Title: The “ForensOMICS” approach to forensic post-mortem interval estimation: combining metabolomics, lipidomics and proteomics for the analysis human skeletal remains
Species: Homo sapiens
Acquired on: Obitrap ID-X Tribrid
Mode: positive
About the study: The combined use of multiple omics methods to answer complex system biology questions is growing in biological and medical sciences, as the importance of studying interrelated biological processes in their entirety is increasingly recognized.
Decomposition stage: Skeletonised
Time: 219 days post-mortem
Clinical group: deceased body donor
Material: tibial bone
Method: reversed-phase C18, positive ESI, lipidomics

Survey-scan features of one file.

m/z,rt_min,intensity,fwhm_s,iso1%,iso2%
607.762,9.95,3.3e5,8,-,-
888.109,9.95,3.2e5,10,66,-
484.411,9.95,2.9e5,10,-,-
666.465,9.95,2.7e5,12,-,-
666.641,9.95,2.6e5,8,-,-
407.337,9.95,2.4e5,20,-,-
814.575,9.96,7.5e5,21,-,-
879.610,9.96,7.1e5,8,-,-
796.700,9.96,5.8e5,8,-,-
768.670,9.96,5.5e5,6,64,-
1169.851,9.96,5.4e5,5,-,-
993.747,9.96,5.4e5,23,-,-
728.587,9.96,4.9e5,24,-,-
559.591,9.96,4.5e5,5,-,-
483.878,9.96,4.3e5,5,-,-
590.386,9.96,4.1e5,4,-,-
432.280,9.96,4.1e5,10,-,-
466.374,9.96,3.7e5,4,-,-
713.008,9.96,3.6e5,11,-,-
637.602,9.96,3.3e5,4,-,-
684.561,9.96,3.2e5,12,-,-
554.392,9.96,3.0e5,8,-,-
965.715,9.96,3.0e5,13,-,-
488.359,9.96,3.0e5,13,-,-
761.545,9.96,2.9e5,8,-,-
591.390,9.96,2.7e5,6,-,-
444.332,9.96,2.2e5,5,-,-
646.499,9.96,2.0e5,26,-,-
665.462,9.96,2.0e5,7,-,-
394.316,9.96,1.9e5,16,-,-
519.376,9.97,4.9e5,6,-,-
794.685,9.97,4.0e5,10,-,-
492.363,9.97,2.7e5,41,-,-
779.047,9.97,2.5e5,7,-,-
539.384,9.98,3.9e5,9,-,-
906.770,9.98,3.3e5,10,75,-
754.691,9.99,5.9e5,5,-,-
553.724,9.99,5.2e5,8,-,-
795.689,9.99,3.4e5,7,-,-
700.556,9.99,3.2e5,27,-,-
837.089,9.99,3.2e5,15,-,-
797.704,9.99,3.1e5,6,-,-
665.795,9.99,2.9e5,4,-,-
1096.791,10.00,4.5e5,44,-,-
793.064,10.00,4.3e5,5,-,-
770.722,10.00,2.9e5,5,58,-
616.489,10.00,2.7e5,20,-,-
719.574,10.00,2.6e5,7,64,-
823.719,10.00,2.5e5,7,-,-
1185.846,10.00,2.0e5,11,-,-
409.372,10.00,2.0e5,42,-,-
470.852,10.00,1.8e5,12,-,-
616.958,10.01,4.6e5,6,-,-
1009.742,10.01,4.4e5,6,-,-
593.088,10.01,4.1e5,6,-,-
710.517,10.01,3.5e5,4,-,-
968.165,10.01,3.3e5,6,-,-
624.957,10.01,3.2e5,11,-,-
463.342,10.01,3.2e5,4,-,-
921.690,10.01,2.9e5,12,-,-
612.760,10.01,2.9e5,4,-,-
510.032,10.01,2.7e5,6,59,-
836.731,10.01,2.7e5,5,-,-
685.565,10.01,2.6e5,5,-,-
843.582,10.03,6.1e5,12,60,-
822.716,10.03,5.0e5,7,-,-
934.802,10.03,3.8e5,15,87,-
392.337,10.03,2.7e5,15,-,-
814.711,10.03,2.0e5,4,-,-
602.473,10.03,2.0e5,23,-,-
558.447,10.03,1.7e5,6,-,-
908.787,10.03,1.6e5,4,-,-
932.788,10.05,6.6e5,11,52,-
945.649,10.05,3.3e5,6,-,-
910.122,10.05,2.6e5,4,-,-
636.555,10.05,1.9e5,4,-,-
696.591,10.05,1.8e5,4,-,-
511.439,10.05,1.7e5,10,-,-
749.539,10.05,1.7e5,9,-,-
529.461,10.06,6.2e5,3,44,-
473.399,10.06,2.1e5,3,-,-
649.489,10.06,2.0e5,3,-,-
786.695,10.07,4.2e5,6,49,-
763.619,10.07,2.4e5,4,-,-
904.758,10.07,2.3e5,15,78,-
545.456,10.07,1.7e5,5,-,-
723.628,10.08,6.8e5,5,-,-
724.627,10.08,5.3e5,6,-,-
757.753,10.08,4.4e5,6,66,-
651.647,10.08,4.0e5,6,-,-
960.820,10.08,3.4e5,10,56,-
826.711,10.08,3.3e5,4,50,-
846.290,10.08,3.2e5,4,66,59
890.776,10.08,2.5e5,9,-,-
423.388,10.08,2.2e5,9,-,-
726.638,10.08,2.2e5,7,-,-
757.579,10.08,1.9e5,3,-,-
694.670,10.09,3.0e5,5,47,-
958.805,10.09,2.3e5,10,78,-
651.789,10.11,1.9e5,5,-,-
549.521,10.12,3.5e5,5,-,-
612.426,10.12,2.9e5,14,-,-
656.786,10.12,1.7e5,4,-,-
622.591,10.13,6.5e5,4,39,-
887.721,10.13,3.8e5,4,46,-
692.651,10.13,2.9e5,6,-,-
1092.839,10.13,2.3e5,6,76,-
727.638,10.13,2.1e5,7,-,-
717.555,10.13,2.0e5,29,-,-
676.659,10.13,1.9e5,6,-,-
646.610,10.13,1.9e5,4,-,-
681.140,10.13,1.8e5,10,-,-
994.750,10.13,1.7e5,22,-,-
967.662,10.13,1.7e5,10,-,-
531.524,10.14,2.3e5,6,54,-
924.742,10.14,2.1e5,5,73,-
896.710,10.14,1.9e5,5,65,-
504.367,10.14,1.8e5,6,-,-
644.633,10.15,3.7e5,6,-,-
713.712,10.15,3.4e5,5,-,-
917.797,10.15,2.4e5,16,-,-
757.034,10.15,2.1e5,17,-,-
587.623,10.15,1.8e5,10,-,-
378.331,10.15,1.7e5,22,-,-
684.625,10.16,2.9e5,7,-,-
690.636,10.17,7.1e5,6,43,-
602.943,10.18,1.7e5,11,-,-
1030.802,10.19,5.2e5,5,66,27
916.793,10.19,4.0e5,11,-,-
942.809,10.19,3.4e5,12,60,27
688.620,10.19,2.9e5,5,46,-
569.069,10.19,2.4e5,11,-,-
915.782,10.19,2.1e5,14,-,-
1170.853,10.19,2.0e5,21,-,-
720.647,10.19,1.8e5,5,-,-
630.475,10.19,1.8e5,13,-,-
681.686,10.20,3.1e5,5,56,-
710.665,10.20,2.9e5,5,52,-
843.729,10.20,2.8e5,3,-,-
888.763,10.20,2.6e5,18,56,-
805.571,10.20,2.1e5,9,-,-
685.628,10.20,2.0e5,7,-,-
891.742,10.20,1.9e5,13,-,-
656.453,10.20,1.7e5,17,-,-
674.501,10.20,1.7e5,22,-,-
801.060,10.20,1.7e5,11,-,-
709.631,10.21,1.8e5,7,-,-
914.778,10.21,3.1e5,13,-,-
524.708,10.21,2.5e5,11,-,-
672.626,10.21,2.2e5,3,-,-
603.617,10.21,1.8e5,4,-,-
484.381,10.21,1.8e5,22,-,-
701.591,10.21,1.7e5,5,-,-
531.386,10.22,1.6e5,9,-,-
789.612,10.23,1.7e5,8,-,-
554.462,10.27,2.8e5,7,-,-
383.331,10.27,2.4e5,6,-,-
646.610,10.27,2.2e5,4,38,-
612.503,10.27,1.7e5,38,-,-
828.757,10.27,1.7e5,17,-,-
621.769,10.28,3.9e5,8,-,-
708.628,10.28,3.0e5,7,-,-
801.061,10.28,1.8e5,6,-,-
542.425,10.28,1.7e5,28,-,-
771.595,10.31,2.1e5,6,-,-
879.685,10.31,2.0e5,7,84,-
924.742,10.32,7.0e5,5,65,28
666.130,10.32,2.0e5,7,-,-
881.115,10.32,1.9e5,10,-,-
394.317,10.32,1.6e5,23,-,-
620.577,10.33,1.6e5,3,-,-
861.671,10.34,6.3e5,7,56,-
892.745,10.34,1.8e5,5,-,-
779.047,10.35,2.4e5,9,-,-
549.506,10.35,2.0e5,11,-,-
864.686,10.36,1.8e5,4,87,-
785.622,10.37,5.5e5,5,55,-
873.733,10.37,3.1e5,6,-,-
836.654,10.37,3.0e5,5,69,-
874.736,10.37,2.7e5,5,-,-
855.721,10.37,2.5e5,3,-,-
827.593,10.37,2.0e5,4,-,-
569.068,10.37,1.9e5,10,-,-
825.583,10.38,3.9e5,4,48,-
913.723,10.38,2.5e5,6,-,-
504.367,10.38,1.8e5,12,-,-
373.368,10.39,3.5e5,5,-,-
564.071,10.39,1.7e5,4,-,-
682.669,10.41,7.7e5,5,43,-
892.781,10.41,5.6e5,7,56,-
891.743,10.41,4.2e5,7,-,-
658.649,10.41,3.4e5,6,68,-
698.642,10.41,3.1e5,5,-,-
908.772,10.41,1.9e5,5,-,-
732.616,10.42,6.2e5,5,53,-
760.648,10.42,5.1e5,4,39,-
668.654,10.42,4.4e5,5,41,-
865.765,10.43,1.8e5,15,-,-
589.552,10.44,2.0e5,5,-,-
921.310,10.44,1.9e5,3,-,-
